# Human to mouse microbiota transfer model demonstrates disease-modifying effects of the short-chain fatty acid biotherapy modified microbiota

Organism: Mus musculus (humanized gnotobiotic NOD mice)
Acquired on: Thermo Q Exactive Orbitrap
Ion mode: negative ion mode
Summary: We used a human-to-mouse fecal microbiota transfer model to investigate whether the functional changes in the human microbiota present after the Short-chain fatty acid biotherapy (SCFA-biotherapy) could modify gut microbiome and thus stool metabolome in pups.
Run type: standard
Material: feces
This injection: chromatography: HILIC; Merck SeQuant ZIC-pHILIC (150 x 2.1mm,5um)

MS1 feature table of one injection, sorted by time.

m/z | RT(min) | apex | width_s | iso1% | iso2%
295.3781 | 21.56 | 3.5e4 | 89 | - | -
408.8298 | 21.58 | 9.1e4 | 104 | - | -
313.8611 | 21.58 | 6.8e4 | 170 | - | -
441.8153 | 21.58 | 6.7e4 | 114 | - | -
480.7935 | 21.58 | 4.9e4 | 30 | - | -
240.8820 | 21.58 | 3.8e4 | 93 | - | -
502.7866 | 21.58 | 3.4e4 | 13 | - | -
746.6696 | 21.58 | 2.9e4 | 15 | - | -
280.9061 | 21.59 | 1.3e5 | 413 | - | -
622.7225 | 21.59 | 4.2e4 | 8 | - | -
375.8440 | 21.59 | 4.1e4 | 82 | - | -
318.8777 | 21.59 | 3.4e4 | 8 | - | -
580.7415 | 21.59 | 3.3e4 | 31 | - | -
634.7280 | 21.59 | 3.0e4 | 26 | - | -
579.7397 | 21.59 | 2.9e4 | 15 | - | -
672.6990 | 21.61 | 4.2e4 | 31 | - | -
558.7485 | 21.61 | 4.1e4 | 35 | - | -
256.9115 | 21.61 | 3.7e4 | 71 | - | -
664.7100 | 21.61 | 3.3e4 | 17 | - | -
714.6843 | 21.61 | 2.9e4 | 16 | - | -
136.8917 | 21.63 | 1.1e5 | 33 | - | -
114.9339 | 21.63 | 8.6e4 | 36 | - | -
241.8949 | 21.63 | 7.9e4 | 51 | - | -
363.8344 | 21.63 | 5.8e4 | 29 | - | -
196.9030 | 21.63 | 5.6e4 | 34 | - | -
491.7893 | 21.63 | 5.1e4 | 72 | - | -
500.7856 | 21.63 | 4.5e4 | 54 | - | -
317.8823 | 21.63 | 4.2e4 | 53 | - | -
498.7772 | 21.63 | 3.9e4 | 187 | - | -
300.8533 | 21.63 | 3.8e4 | 98 | - | -
653.7163 | 21.63 | 3.8e4 | 21 | - | -
602.7333 | 21.63 | 3.2e4 | 23 | - | -
630.7153 | 21.63 | 3.2e4 | 30 | - | -
604.7397 | 21.63 | 3.2e4 | 15 | - | -
564.7631 | 21.63 | 3.2e4 | 5 | - | -
407.8172 | 21.63 | 3.0e4 | 11 | - | -
272.8854 | 21.64 | 6.9e4 | 50 | - | -
553.7673 | 21.64 | 3.7e4 | 47 | - | -
354.8347 | 21.64 | 3.3e4 | 14 | - | -
601.7317 | 21.64 | 3.2e4 | 11 | - | -
528.7648 | 21.64 | 3.1e4 | 7 | - | -
254.8881 | 21.64 | 3.1e4 | 25 | - | -
428.8265 | 21.66 | 1.1e5 | 439 | - | -
214.9341 | 21.66 | 6.5e4 | 403 | - | -
461.8119 | 21.66 | 6.0e4 | 168 | - | -
550.7608 | 21.66 | 5.8e4 | 58 | - | -
433.8271 | 21.66 | 4.2e4 | 35 | - | -
310.8524 | 21.66 | 4.2e4 | 46 | - | -
449.8024 | 21.66 | 4.0e4 | 30 | - | -
518.7703 | 21.66 | 3.8e4 | 48 | - | -
439.8161 | 21.66 | 3.7e4 | 93 | - | -
176.8952 | 21.66 | 3.6e4 | 27 | - | -
347.8597 | 21.67 | 1.1e5 | 281 | - | -
346.8770 | 21.67 | 9.8e4 | 325 | - | -
208.9155 | 21.67 | 6.3e4 | 84 | - | -
338.8361 | 21.67 | 4.7e4 | 126 | - | -
527.7573 | 21.67 | 4.1e4 | 8 | - | -
94.9926 | 21.67 | 3.3e4 | 28 | - | -
725.6800 | 21.67 | 3.3e4 | 7 | - | -
415.8161 | 21.67 | 3.0e4 | 14 | - | -
118.9269 | 21.69 | 6.0e4 | 31 | - | -
199.9101 | 21.69 | 5.9e4 | 82 | - | -
357.8424 | 21.69 | 3.6e4 | 20 | - | -
293.8651 | 21.71 | 7.7e4 | 110 | - | -
413.8074 | 21.71 | 4.1e4 | 42 | - | -
135.8947 | 21.71 | 3.5e4 | 34 | - | -
294.8772 | 21.72 | 1.3e5 | 367 | - | -
650.7094 | 21.72 | 3.1e4 | 16 | - | -
379.8484 | 21.72 | 3.1e4 | 26 | - | -
378.8302 | 21.74 | 4.3e4 | 219 | - | -
343.8377 | 21.76 | 5.2e4 | 42 | - | -
465.7881 | 21.76 | 3.2e4 | 17 | - | -
582.7501 | 21.76 | 3.1e4 | 8 | - | -
320.8974 | 21.76 | 3.1e4 | 43 | - | -
526.7566 | 21.76 | 3.0e4 | 31 | - | -
290.8677 | 21.76 | 3.0e4 | 65 | - | -
469.7972 | 21.77 | 5.4e4 | 35 | - | -
686.7016 | 21.77 | 3.8e4 | 18 | - | -
591.7366 | 21.77 | 3.6e4 | 42 | - | -
90.9766 | 21.79 | 3.4e4 | 28 | - | -
694.6936 | 21.79 | 3.4e4 | 11 | - | -
613.7338 | 21.79 | 3.3e4 | 6 | - | -
642.7177 | 21.79 | 3.3e4 | 16 | - | -
415.8147 | 21.79 | 3.2e4 | 4 | - | -
593.7438 | 21.79 | 3.2e4 | 18 | - | -
632.7185 | 21.79 | 3.1e4 | 15 | - | -
508.7754 | 21.80 | 5.8e4 | 39 | - | -
186.9206 | 21.80 | 4.2e4 | 80 | - | -
503.7953 | 21.80 | 4.1e4 | 56 | - | -
572.7527 | 21.82 | 4.7e4 | 31 | - | -
402.8116 | 21.82 | 4.1e4 | 122 | - | -
90.9615 | 21.82 | 4.1e4 | 15 | - | -
269.8799 | 21.82 | 3.9e4 | 44 | - | -
583.7482 | 21.82 | 3.7e4 | 45 | - | -
386.8353 | 21.82 | 3.5e4 | 21 | - | -
245.4043 | 21.84 | 5.2e4 | 70 | - | -
142.9631 | 21.84 | 3.9e4 | 161 | - | -
512.7791 | 21.84 | 3.8e4 | 9 | - | -
462.8063 | 21.84 | 3.5e4 | 56 | - | -
504.7932 | 21.84 | 2.9e4 | 8 | - | -
554.7664 | 21.84 | 2.9e4 | 9 | - | -
339.8711 | 21.85 | 4.1e4 | 56 | - | -
622.7259 | 21.85 | 3.0e4 | 8 | - | -
261.8911 | 21.87 | 6.9e4 | 44 | - | -
274.8813 | 21.87 | 5.6e4 | 46 | - | -
416.8160 | 21.87 | 5.3e4 | 97 | - | -
328.8624 | 21.87 | 3.1e4 | 16 | - | -
447.8060 | 21.88 | 6.6e4 | 68 | - | -
340.8721 | 21.88 | 4.2e4 | 117 | - | -
611.7293 | 21.88 | 3.6e4 | 51 | - | -
562.7578 | 21.90 | 3.3e4 | 28 | - | -
570.7453 | 21.92 | 3.7e4 | 27 | 60 | -
512.7823 | 21.92 | 3.3e4 | 25 | - | -
674.7016 | 21.92 | 3.0e4 | 7 | - | -
569.7446 | 21.92 | 3.0e4 | 16 | - | -
653.7128 | 21.95 | 3.0e4 | 10 | - | -
314.8575 | 21.98 | 3.5e4 | 26 | - | -
614.7381 | 21.98 | 3.4e4 | 7 | - | -
590.7343 | 21.98 | 3.0e4 | 20 | - | -
298.8737 | 21.98 | 2.9e4 | 17 | - | -
505.7668 | 22.00 | 3.3e4 | 8 | - | -
211.9176 | 22.01 | 1.0e5 | 376 | - | -
602.7362 | 22.01 | 3.1e4 | 18 | - | -
422.8320 | 22.01 | 2.9e4 | 18 | - | -
94.9927 | 22.03 | 3.9e4 | 18 | - | -
333.8801 | 22.05 | 3.4e4 | 23 | - | -
580.7401 | 22.06 | 3.5e4 | 19 | - | -
588.7301 | 22.06 | 3.1e4 | 16 | - | -
486.7802 | 22.06 | 3.1e4 | 17 | - | -
180.9424 | 22.06 | 2.8e4 | 20 | - | -
603.7420 | 22.08 | 3.4e4 | 23 | - | -
100.9732 | 22.08 | 3.3e4 | 24 | - | -
374.8305 | 22.08 | 3.2e4 | 21 | - | -
487.7812 | 22.08 | 3.1e4 | 101 | - | -
233.9125 | 22.08 | 3.0e4 | 33 | - | -
686.6971 | 22.11 | 3.0e4 | 12 | - | -
489.3032 | 22.13 | 4.1e4 | 63 | - | -
334.8530 | 22.13 | 3.7e4 | 85 | - | -
90.9771 | 22.13 | 3.6e4 | 40 | - | -
612.7296 | 22.13 | 3.3e4 | 30 | - | -
543.7676 | 22.13 | 2.9e4 | 7 | - | -
359.8517 | 22.14 | 3.5e4 | 37 | - | -
576.7365 | 22.14 | 3.2e4 | 11 | - | -
414.8024 | 22.14 | 3.0e4 | 15 | - | -
291.8689 | 22.16 | 5.4e4 | 14 | - | -
367.8563 | 22.16 | 3.9e4 | 38 | - | -
538.7537 | 22.16 | 3.8e4 | 69 | - | -
551.7590 | 22.16 | 3.2e4 | 25 | - | -
90.9656 | 22.16 | 3.0e4 | 9 | - | -
633.7205 | 22.18 | 3.1e4 | 17 | - | -
118.9515 | 22.18 | 3.0e4 | 114 | - | -
548.7510 | 22.19 | 3.6e4 | 13 | - | -
544.7694 | 22.19 | 3.5e4 | 29 | - | -
354.8333 | 22.19 | 2.9e4 | 11 | - | -
212.9147 | 22.21 | 3.5e4 | 12 | - | -
562.7552 | 22.24 | 3.8e4 | 48 | - | -
439.8161 | 22.24 | 3.1e4 | 31 | - | -
434.7996 | 22.26 | 3.4e4 | 27 | - | -
501.7852 | 22.27 | 3.3e4 | 46 | - | -
553.7679 | 22.27 | 3.0e4 | 102 | - | -
505.7671 | 22.27 | 2.9e4 | 38 | - | -
644.7172 | 22.27 | 2.8e4 | 7 | - | -
106.0410 | 22.29 | 7.9e4 | 5 | - | -
90.9609 | 22.29 | 4.2e4 | 11 | - | -
552.7576 | 22.29 | 3.9e4 | 60 | - | -
591.7365 | 22.29 | 3.0e4 | 37 | - | -
558.7493 | 22.31 | 4.0e4 | 26 | - | -
384.8260 | 22.31 | 3.9e4 | 53 | - | -
314.8572 | 22.32 | 4.0e4 | 17 | - | -
604.7395 | 22.32 | 3.3e4 | 17 | - | -
381.8181 | 22.32 | 2.9e4 | 21 | - | -
90.9811 | 22.34 | 5.1e4 | 11 | - | -
570.7474 | 22.34 | 3.1e4 | 12 | - | -
119.0501 | 22.34 | 2.9e4 | 313 | - | -
444.7980 | 22.37 | 8.0e4 | 180 | - | -
630.7171 | 22.40 | 3.3e4 | 8 | - | -
395.8204 | 22.42 | 4.1e4 | 42 | - | -
488.3085 | 22.42 | 3.7e4 | 62 | - | -
94.9927 | 22.44 | 5.7e4 | 25 | - | -
448.8036 | 22.44 | 2.9e4 | 41 | - | -
634.7271 | 22.45 | 2.9e4 | 18 | - | -
487.3061 | 22.49 | 1.1e5 | 61 | - | -
398.8253 | 22.49 | 3.3e4 | 16 | - | -
192.9196 | 22.50 | 4.6e4 | 220 | - | -
612.7306 | 22.52 | 3.3e4 | 23 | - | -
341.8438 | 22.52 | 2.9e4 | 15 | - | -
272.8644 | 22.54 | 3.9e4 | 351 | - | -
622.7255 | 22.54 | 3.9e4 | 10 | - | -
90.9766 | 22.54 | 3.2e4 | 8 | - | -
536.7822 | 22.54 | 2.9e4 | 30 | - | -
602.7340 | 22.54 | 2.9e4 | 24 | - | -
404.8073 | 22.55 | 4.6e4 | 26 | - | -
315.8687 | 22.55 | 2.9e4 | 6 | - | -
512.7811 | 22.57 | 2.9e4 | 17 | - | -
90.9644 | 22.59 | 3.0e4 | 9 | - | -
592.7393 | 22.60 | 3.1e4 | 9 | - | -
387.8347 | 22.62 | 2.9e4 | 8 | - | -
368.8510 | 22.62 | 2.8e4 | 21 | - | -
396.8253 | 22.63 | 4.4e4 | 173 | - | -
601.7326 | 22.63 | 3.0e4 | 27 | - | -
526.7586 | 22.65 | 3.5e4 | 15 | - | -
90.9652 | 22.65 | 3.5e4 | 27 | - | -
551.7582 | 22.65 | 3.0e4 | 15 | - | -
422.8331 | 22.65 | 2.9e4 | 9 | - | -
152.9269 | 22.67 | 6.0e4 | 215 | - | -
572.7521 | 22.67 | 3.6e4 | 84 | - | -
568.7411 | 22.67 | 3.1e4 | 6 | - | -
234.8925 | 22.67 | 3.0e4 | 44 | - | -
414.8033 | 22.68 | 3.0e4 | 13 | - | -
636.7285 | 22.68 | 2.9e4 | 15 | - | -
498.7770 | 22.70 | 4.2e4 | 33 | - | -
339.8707 | 22.70 | 3.0e4 | 16 | - | -
374.8292 | 22.72 | 3.5e4 | 10 | - | -
564.7673 | 22.72 | 3.3e4 | 7 | - | -
527.7589 | 22.72 | 2.9e4 | 12 | - | -
283.8843 | 22.72 | 2.9e4 | 59 | - | -
672.7002 | 22.73 | 2.9e4 | 19 | - | -
503.7951 | 22.75 | 3.1e4 | 49 | - | -
580.7401 | 22.78 | 4.2e4 | 30 | - | -
90.9771 | 22.78 | 3.6e4 | 19 | - | -
594.7430 | 22.78 | 3.4e4 | 27 | - | -
437.8078 | 22.80 | 3.2e4 | 109 | - | -
314.8573 | 22.81 | 3.6e4 | 30 | - | -
559.7471 | 22.81 | 3.2e4 | 34 | - | -
448.8035 | 22.81 | 3.2e4 | 39 | - | -
326.8664 | 22.83 | 3.7e4 | 102 | - | -
423.8041 | 22.83 | 3.2e4 | 87 | - | -
518.7696 | 22.85 | 3.4e4 | 31 | - | -
403.8081 | 22.85 | 3.2e4 | 18 | - | -
367.8575 | 22.86 | 3.0e4 | 6 | - | -
90.9769 | 22.86 | 2.9e4 | 9 | - | -
311.8489 | 22.88 | 3.8e4 | 25 | - | -
310.8774 | 22.88 | 3.0e4 | 27 | - | -
544.7681 | 22.88 | 2.9e4 | 21 | - | -
90.9655 | 22.90 | 3.3e4 | 10 | - | -
367.8381 | 22.90 | 2.9e4 | 18 | - | -
258.8929 | 22.90 | 2.9e4 | 29 | - | -
359.8518 | 22.91 | 3.5e4 | 43 | - | -
551.7581 | 22.93 | 3.4e4 | 35 | - | -
418.8250 | 22.93 | 3.0e4 | 34 | - | -
94.9927 | 22.98 | 7.0e4 | 37 | - | -
90.9616 | 22.98 | 3.7e4 | 18 | - | -
509.7733 | 22.98 | 3.4e4 | 125 | - | -
374.8293 | 22.98 | 3.3e4 | 16 | - | -
468.7968 | 22.99 | 3.2e4 | 28 | - | -
278.8638 | 22.99 | 3.1e4 | 34 | - | -
100.9734 | 22.99 | 3.0e4 | 14 | - | -
361.8391 | 23.04 | 3.4e4 | 34 | - | -
686.6981 | 23.04 | 2.9e4 | 26 | - | -
490.7889 | 23.06 | 2.9e4 | 39 | - | -
485.7717 | 23.08 | 3.5e4 | 26 | - | -
90.9651 | 23.09 | 3.2e4 | 27 | - | -
548.7505 | 23.11 | 3.3e4 | 22 | - | -
253.9025 | 23.13 | 3.5e4 | 99 | - | -
473.7769 | 23.13 | 3.2e4 | 10 | - | -
608.7235 | 23.13 | 3.0e4 | 22 | - | -
526.7553 | 23.13 | 3.0e4 | 8 | - | -
319.8741 | 23.14 | 5.1e4 | 12 | - | -
612.7295 | 23.14 | 4.1e4 | 27 | 56 | -
233.3978 | 23.14 | 3.2e4 | 14 | - | -
569.7444 | 23.14 | 2.9e4 | 32 | - | -
451.8119 | 23.16 | 3.8e4 | 4 | - | -
417.8104 | 23.17 | 3.1e4 | 17 | - | -
552.7573 | 23.17 | 3.0e4 | 50 | - | -
600.7294 | 23.19 | 3.1e4 | 7 | - | -
439.8153 | 23.22 | 3.8e4 | 42 | - | -
186.9205 | 23.22 | 3.1e4 | 132 | - | -
242.8916 | 23.24 | 3.6e4 | 16 | - | -
562.7537 | 23.24 | 3.0e4 | 18 | - | -
314.8577 | 23.27 | 3.9e4 | 26 | - | -
90.9611 | 23.27 | 3.0e4 | 14 | - | -
518.7698 | 23.27 | 2.9e4 | 23 | - | -
661.7065 | 23.32 | 3.5e4 | 15 | - | -
90.9649 | 23.32 | 2.9e4 | 10 | - | -
591.7368 | 23.37 | 3.0e4 | 51 | - | -
156.9083 | 23.39 | 5.1e4 | 34 | - | -
398.8286 | 23.39 | 4.0e4 | 113 | - | -
462.8053 | 23.39 | 3.7e4 | 35 | - | -
449.8025 | 23.39 | 3.2e4 | 54 | - | -
594.7441 | 23.39 | 3.0e4 | 9 | - | -
472.8044 | 23.40 | 3.7e4 | 90 | - | -
348.8566 | 23.40 | 3.3e4 | 28 | - | -
386.8357 | 23.42 | 2.9e4 | 34 | - | -
650.7089 | 23.44 | 3.0e4 | 11 | - | -
412.8482 | 23.45 | 3.6e4 | 107 | - | -
281.8715 | 23.48 | 3.4e4 | 29 | - | -
439.8153 | 23.48 | 3.4e4 | 57 | - | -
618.7200 | 23.48 | 3.1e4 | 16 | - | -
604.7430 | 23.52 | 2.9e4 | 16 | - | -
519.7703 | 23.57 | 3.4e4 | 56 | - | -
336.8620 | 23.57 | 3.0e4 | 16 | - | -
499.7755 | 23.57 | 3.0e4 | 48 | - | -
231.9138 | 23.57 | 2.8e4 | 25 | - | -
138.9143 | 23.60 | 5.9e4 | 396 | - | -
90.9607 | 23.60 | 3.0e4 | 10 | - | -
503.7950 | 23.62 | 2.9e4 | 10 | - | -
469.7972 | 23.65 | 4.0e4 | 102 | - | -
603.7419 | 23.65 | 3.2e4 | 20 | - | -
614.7376 | 23.65 | 2.9e4 | 35 | - | -
636.7277 | 23.65 | 2.9e4 | 15 | - | -
90.9770 | 23.71 | 3.7e4 | 14 | - | -
94.9927 | 23.73 | 7.6e4 | 17 | - | -
445.7955 | 23.80 | 3.3e4 | 23 | - | -
562.7539 | 23.80 | 3.2e4 | 33 | - | -
94.9927 | 23.81 | 8.6e4 | 5 | - | -
533.7739 | 23.81 | 3.4e4 | 103 | - | -
612.7301 | 23.81 | 2.9e4 | 44 | - | -
291.8950 | 23.81 | 2.9e4 | 67 | - | -
672.6980 | 23.81 | 2.9e4 | 16 | - | -
600.7317 | 23.83 | 2.9e4 | 32 | - | -
314.8570 | 23.83 | 2.9e4 | 18 | - | -
395.8203 | 23.84 | 3.1e4 | 22 | - | -
376.8383 | 23.86 | 3.8e4 | 20 | - | -
561.7565 | 23.86 | 3.2e4 | 30 | - | -
594.7421 | 23.89 | 3.5e4 | 37 | - | -
559.7488 | 23.93 | 4.2e4 | 8 | - | -
90.9656 | 23.93 | 3.7e4 | 8 | - | -
483.8008 | 23.93 | 3.4e4 | 82 | - | -
348.8564 | 23.93 | 2.9e4 | 36 | - | -
583.7476 | 23.94 | 3.3e4 | 48 | - | -
505.7666 | 23.96 | 2.9e4 | 51 | - | -
664.7087 | 23.99 | 3.6e4 | 11 | - | -
448.8039 | 24.02 | 3.1e4 | 16 | - | -
413.8074 | 24.02 | 2.9e4 | 18 | - | -
90.9652 | 24.06 | 2.9e4 | 7 | - | -
389.8458 | 24.07 | 3.7e4 | 122 | - | -
588.7309 | 24.12 | 2.9e4 | 33 | - | -
503.7951 | 24.12 | 2.9e4 | 48 | - | -
558.7493 | 24.16 | 3.8e4 | 118 | - | -
634.7265 | 24.16 | 3.5e4 | 14 | - | -
664.7109 | 24.17 | 3.3e4 | 19 | - | -
90.9766 | 24.20 | 4.1e4 | 14 | - | -
548.7503 | 24.20 | 3.4e4 | 8 | - | -
489.7884 | 24.22 | 3.3e4 | 36 | - | -
506.7644 | 24.29 | 3.0e4 | 5 | - | -
367.8555 | 24.32 | 3.1e4 | 26 | - | -
90.9787 | 24.35 | 3.7e4 | 24 | - | -
588.7270 | 24.37 | 2.9e4 | 7 | - | -
519.7712 | 24.38 | 3.2e4 | 7 | - | -
561.7559 | 24.38 | 3.0e4 | 21 | - | -
459.8000 | 24.42 | 3.4e4 | 64 | - | -
592.7434 | 24.45 | 3.5e4 | 15 | - | -
155.0462 | 24.45 | 3.4e4 | 12 | - | -
339.8707 | 24.45 | 3.0e4 | 62 | - | -
90.9652 | 24.46 | 3.5e4 | 18 | - | -
580.7395 | 24.46 | 2.9e4 | 16 | - | -
448.8034 | 24.48 | 3.3e4 | 26 | - | -
369.8497 | 24.50 | 3.0e4 | 28 | - | -
314.8582 | 24.50 | 2.9e4 | 6 | - | -
132.0567 | 24.51 | 3.3e4 | 104 | - | -
90.9814 | 24.53 | 3.0e4 | 14 | - | -
253.3937 | 24.56 | 3.5e4 | 7 | - | -
551.7579 | 24.56 | 3.4e4 | 47 | - | -
608.7224 | 24.56 | 3.0e4 | 27 | - | -
94.9928 | 24.58 | 9.4e4 | 56 | - | -
163.0624 | 24.58 | 5.3e4 | 44 | - | -
175.0623 | 24.58 | 4.5e4 | 93 | - | -
208.9351 | 24.58 | 2.9e4 | 70 | - | -
278.8637 | 24.59 | 3.1e4 | 5 | - | -
440.8171 | 24.61 | 3.4e4 | 45 | - | -
403.8086 | 24.61 | 3.1e4 | 47 | - | -
300.8942 | 24.63 | 3.1e4 | 37 | - | -
559.7458 | 24.63 | 3.0e4 | 39 | - | -
90.9759 | 24.66 | 4.2e4 | 12 | - | -
90.9818 | 24.66 | 3.3e4 | 14 | - | -
127.0149 | 24.66 | 2.9e4 | 23 | - | -
107.0362 | 24.68 | 2.9e4 | 68 | - | -
592.7415 | 24.69 | 3.1e4 | 19 | - | -
90.9770 | 24.72 | 3.8e4 | 47 | - | -
398.8287 | 24.72 | 3.0e4 | 62 | - | -
612.7319 | 24.74 | 3.4e4 | 18 | - | -
94.9928 | 24.79 | 1.1e5 | 9 | - | -
90.9611 | 24.79 | 4.1e4 | 43 | - | -
476.7862 | 24.79 | 3.2e4 | 40 | - | -
90.9648 | 24.81 | 3.3e4 | 12 | - | -
314.8572 | 24.84 | 3.2e4 | 15 | - | -
191.0572 | 24.87 | 3.1e4 | 72 | - | -
328.3638 | 24.89 | 3.5e4 | 47 | - | -
580.7395 | 24.89 | 3.1e4 | 47 | - | -
185.1056 | 24.89 | 3.0e4 | 165 | - | -
591.7343 | 24.89 | 3.0e4 | 9 | - | -
544.7662 | 24.89 | 2.9e4 | 5 | - | -
375.8440 | 24.90 | 3.2e4 | 39 | - | -
600.7313 | 24.92 | 3.0e4 | 18 | - | -
459.8004 | 24.95 | 2.9e4 | 6 | - | -
634.7293 | 25.05 | 2.9e4 | 10 | - | -
319.8744 | 25.10 | 3.2e4 | 16 | - | -
399.8283 | 25.12 | 3.1e4 | 36 | - | -
498.7763 | 25.16 | 3.4e4 | 20 | - | -
94.9928 | 25.18 | 1.0e5 | 80 | - | -
527.7571 | 25.20 | 2.9e4 | 33 | - | -
485.7720 | 25.29 | 3.7e4 | 72 | - | -
233.3976 | 25.29 | 2.9e4 | 68 | - | -
132.9843 | 25.33 | 3.8e4 | 350 | - | -
439.8157 | 25.33 | 3.6e4 | 60 | - | -
100.9732 | 25.33 | 3.3e4 | 42 | - | -
548.7513 | 25.33 | 3.2e4 | 44 | - | -
168.9610 | 25.34 | 3.3e4 | 124 | - | -
90.9768 | 25.38 | 3.6e4 | 15 | - | -
538.7536 | 25.39 | 3.9e4 | 144 | - | -
